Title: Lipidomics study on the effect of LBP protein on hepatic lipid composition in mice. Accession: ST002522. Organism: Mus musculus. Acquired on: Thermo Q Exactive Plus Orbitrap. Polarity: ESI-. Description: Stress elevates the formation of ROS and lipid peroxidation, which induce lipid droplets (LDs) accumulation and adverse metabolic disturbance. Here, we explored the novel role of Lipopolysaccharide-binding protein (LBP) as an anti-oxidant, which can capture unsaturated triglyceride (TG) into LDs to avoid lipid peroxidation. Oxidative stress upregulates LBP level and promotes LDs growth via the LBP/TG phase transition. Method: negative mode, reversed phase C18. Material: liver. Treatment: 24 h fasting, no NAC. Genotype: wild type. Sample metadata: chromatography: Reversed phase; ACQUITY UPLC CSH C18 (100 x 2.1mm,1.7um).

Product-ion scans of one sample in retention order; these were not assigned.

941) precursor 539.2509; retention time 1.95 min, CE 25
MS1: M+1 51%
157.0143 46
223.1115 49
224.1315 84
225.0483 50
226.9022 115
253.2185 77
254.2214 171
255.2333 145
283.2407 53
299.9572 56
301.2272 101
335.1541 142
479.2970 301
480.3110 156
493.2438 999

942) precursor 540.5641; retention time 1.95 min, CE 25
224.0690 82
255.2328 966
480.3095 999

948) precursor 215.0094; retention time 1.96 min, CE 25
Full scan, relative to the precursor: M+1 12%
214.9597 7
215.0094 999
215.1278 10

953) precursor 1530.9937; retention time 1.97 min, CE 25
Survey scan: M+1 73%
255.2328 322
480.3094 999
540.3306 126

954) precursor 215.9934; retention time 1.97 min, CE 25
144.0085 18
215.9932 999

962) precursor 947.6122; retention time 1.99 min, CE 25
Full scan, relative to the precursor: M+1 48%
196.0374 58
255.2328 825
452.2783 999

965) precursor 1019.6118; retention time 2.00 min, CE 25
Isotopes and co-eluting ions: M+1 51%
196.0376 62
214.0489 73
229.1961 33
255.2330 39
283.2433 304
301.2194 50
327.2329 953
524.2788 999

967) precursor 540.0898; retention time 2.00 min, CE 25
224.0690 87
255.2328 999
480.3096 964

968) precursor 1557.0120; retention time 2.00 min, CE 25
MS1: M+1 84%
224.0687 43
255.2330 336
281.2485 286
480.3096 999
506.3252 436
540.3305 98
566.3478 60

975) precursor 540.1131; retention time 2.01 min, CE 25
224.0690 85
255.2328 911
480.3096 999

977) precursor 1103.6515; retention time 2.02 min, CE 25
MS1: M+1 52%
112.9846 999
255.2336 79
301.2213 36
480.3089 206

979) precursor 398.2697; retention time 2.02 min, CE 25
88.0393 999
398.2697 683

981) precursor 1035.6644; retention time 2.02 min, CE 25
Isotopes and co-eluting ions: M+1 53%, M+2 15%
255.2327 358
480.3094 999
540.3303 84

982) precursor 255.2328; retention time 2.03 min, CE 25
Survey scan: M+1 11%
255.1300 5
255.1663 10
255.2328 999
255.2973 9

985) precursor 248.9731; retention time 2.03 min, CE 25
151.0252 10
227.0270 9
248.9729 999

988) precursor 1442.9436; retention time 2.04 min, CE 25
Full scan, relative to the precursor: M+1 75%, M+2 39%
196.0375 42
255.2328 513
452.2785 999

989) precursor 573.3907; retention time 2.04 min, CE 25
224.0687 104
288.2556 47
288.2924 999
513.3693 986

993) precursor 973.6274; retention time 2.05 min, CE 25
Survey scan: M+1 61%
196.0374 63
255.2328 733
281.2486 178
452.2784 999
478.2941 121

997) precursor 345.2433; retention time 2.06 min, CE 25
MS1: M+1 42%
195.1083 38
262.0625 36
301.2137 57
311.9739 38
345.2434 999

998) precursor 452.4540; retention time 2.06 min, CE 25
196.0374 99
255.2327 999

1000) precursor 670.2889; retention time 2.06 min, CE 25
146.9603 243
174.9554 999
301.2283 39

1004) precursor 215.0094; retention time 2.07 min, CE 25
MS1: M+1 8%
214.9599 8
215.0094 999
215.0482 6
215.0577 7
215.1270 9

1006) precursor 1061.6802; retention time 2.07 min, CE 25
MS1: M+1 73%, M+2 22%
224.0689 51
255.2328 331
281.2485 430
480.3095 959
506.3251 999
540.3304 75
566.3470 70

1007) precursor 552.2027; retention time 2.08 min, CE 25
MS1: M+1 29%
78.9579 124
141.9595 186
152.9951 400
179.8920 79
196.8940 166
205.9303 86
222.9334 68
242.0800 73
255.2335 144
283.2428 294
327.2331 669
409.2363 137
450.2619 65
475.1558 148
492.1583 176
516.1823 301
534.1931 146
552.2057 999

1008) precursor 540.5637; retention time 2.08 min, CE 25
224.0691 102
255.2328 999
480.3096 984

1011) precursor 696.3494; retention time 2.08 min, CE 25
174.9552 117
196.0375 65
255.2329 732
452.2043 32
452.2786 999

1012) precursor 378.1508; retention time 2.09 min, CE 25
99.9247 171
115.9202 74
116.9274 49
204.2605 40
378.1506 999

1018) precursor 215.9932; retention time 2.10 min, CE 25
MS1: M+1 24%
144.0078 28
215.9930 999

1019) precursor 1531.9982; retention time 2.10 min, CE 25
224.0686 38
226.9483 45
255.2327 358
256.2366 115
480.3096 999
481.3129 497
540.3296 107
541.3314 88

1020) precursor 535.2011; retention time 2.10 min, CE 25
126.8285 30
179.8912 59
196.8941 49
204.9231 94
205.9312 67
222.9340 67
260.9496 140
261.9576 52
278.9607 115
301.2146 162
307.2632 115
309.9467 34
366.7538 31
470.3168 34
475.1551 55
517.1863 87
535.2010 999

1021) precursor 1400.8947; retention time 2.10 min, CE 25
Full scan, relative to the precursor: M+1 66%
196.0379 31
255.2330 415
452.2785 999

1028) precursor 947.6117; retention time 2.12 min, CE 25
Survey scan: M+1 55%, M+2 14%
196.0375 63
255.2328 699
452.2783 999

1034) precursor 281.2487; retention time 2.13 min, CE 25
197.2296 5
281.2484 999

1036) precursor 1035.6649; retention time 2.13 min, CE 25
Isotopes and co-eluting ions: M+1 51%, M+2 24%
224.0692 30
255.2328 369
480.3095 999
540.3309 76

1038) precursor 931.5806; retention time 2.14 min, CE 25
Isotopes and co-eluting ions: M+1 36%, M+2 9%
196.0376 132
214.0480 31
255.2329 665
281.2486 824
452.2785 823
478.2939 999

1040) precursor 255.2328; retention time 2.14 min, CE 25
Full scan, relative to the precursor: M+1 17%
255.1664 12
255.1826 6
255.1998 5
255.2328 999

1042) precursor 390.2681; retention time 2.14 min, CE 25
122.9766 5
301.2145 17
390.2684 999

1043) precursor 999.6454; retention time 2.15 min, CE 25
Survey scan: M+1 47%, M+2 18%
196.0375 68
255.2329 48
281.2485 784
452.2788 64
478.2939 999

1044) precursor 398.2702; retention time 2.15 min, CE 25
88.0393 999
156.8069 30
164.0712 51
226.7602 33
226.7826 65
301.1814 31
301.2170 53
398.2701 758

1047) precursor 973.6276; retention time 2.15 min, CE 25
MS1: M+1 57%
196.0374 109
214.0479 31
255.2327 482
281.2484 790
452.2782 652
478.2936 999

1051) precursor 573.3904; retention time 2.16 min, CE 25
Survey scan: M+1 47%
224.0695 75
227.0283 65
288.2924 967
301.2177 58
513.3690 999
513.4554 45
527.2092 90

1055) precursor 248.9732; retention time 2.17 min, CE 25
151.0254 6
248.9730 999

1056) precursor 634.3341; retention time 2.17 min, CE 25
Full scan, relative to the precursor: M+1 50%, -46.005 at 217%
96.0751 62
110.9533 61
112.9846 999
164.0709 69
255.2306 82
358.1289 74
634.3406 114

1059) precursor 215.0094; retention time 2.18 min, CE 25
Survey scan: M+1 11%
214.9597 7
215.0094 999
215.0480 7
215.0572 7
215.1276 10

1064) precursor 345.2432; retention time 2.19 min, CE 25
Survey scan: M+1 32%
110.9537 44
115.9199 60
136.8436 47
202.9294 72
226.8699 99
226.8938 97
228.7671 45
301.2233 100
345.2426 999

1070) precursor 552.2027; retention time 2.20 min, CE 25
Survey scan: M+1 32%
78.9579 132
141.9594 211
152.9951 357
196.8943 200
205.9315 74
222.9345 84
236.9266 54
255.2331 150
277.9530 56
283.2433 168
327.2330 385
409.2352 151
450.2643 80
475.1573 154
492.1599 181
516.1826 351
534.1909 166
552.2051 999

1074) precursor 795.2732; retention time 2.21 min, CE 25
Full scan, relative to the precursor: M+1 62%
100.9327 82
115.9197 999
158.9747 653
223.0826 32
255.2338 114
301.2322 147
311.0101 36
452.2776 126

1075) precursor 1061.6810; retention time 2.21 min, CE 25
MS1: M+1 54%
224.0683 59
226.7741 40
255.2328 356
281.2482 383
301.2124 37
480.3096 927
506.3250 999
506.4107 34
540.3315 66
566.3474 47

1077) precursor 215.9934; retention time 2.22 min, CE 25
144.0078 19
215.9928 999

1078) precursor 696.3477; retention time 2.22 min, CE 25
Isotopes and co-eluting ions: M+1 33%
144.9172 32
146.9605 69
174.9557 165
196.0376 67
255.2329 820
452.2785 999
546.3656 33

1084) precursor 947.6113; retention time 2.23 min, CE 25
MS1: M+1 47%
196.0373 63
255.2327 746
452.2782 999

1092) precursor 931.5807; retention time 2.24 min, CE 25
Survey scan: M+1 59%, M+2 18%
196.0374 134
214.0483 33
255.2328 658
281.2486 772
452.2784 825
478.2939 999

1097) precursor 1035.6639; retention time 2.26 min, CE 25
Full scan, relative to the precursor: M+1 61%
224.0689 32
255.2326 351
480.3096 999
480.3908 39
540.3292 76

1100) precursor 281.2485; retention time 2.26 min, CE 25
244.8956 5
281.2484 999

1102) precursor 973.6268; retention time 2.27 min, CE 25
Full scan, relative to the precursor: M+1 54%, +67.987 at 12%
196.0378 75
255.2329 139
281.2486 763
452.2786 172
478.2940 999

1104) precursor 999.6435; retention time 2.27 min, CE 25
196.0368 66
255.2333 52
281.2483 739
452.2722 65
478.2939 999
504.3062 41

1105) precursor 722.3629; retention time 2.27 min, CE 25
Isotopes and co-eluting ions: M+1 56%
83.1096 37
105.8681 36
136.1122 39
158.9761 49
196.0382 86
227.0032 80
273.2270 35
281.2484 801
301.2337 56
478.2937 999
520.8486 41

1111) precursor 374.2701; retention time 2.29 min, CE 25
88.0393 874
97.9305 37
99.9250 28
118.9764 28
157.1145 30
301.2343 35
363.0572 29
374.2700 999

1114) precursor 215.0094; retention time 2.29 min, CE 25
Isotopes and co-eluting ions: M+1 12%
214.9604 8
214.9701 5
215.0093 999
215.0578 6
215.1285 11

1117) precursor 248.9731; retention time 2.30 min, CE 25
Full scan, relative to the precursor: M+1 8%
248.9729 999
249.0350 10
249.1509 7
249.1857 6
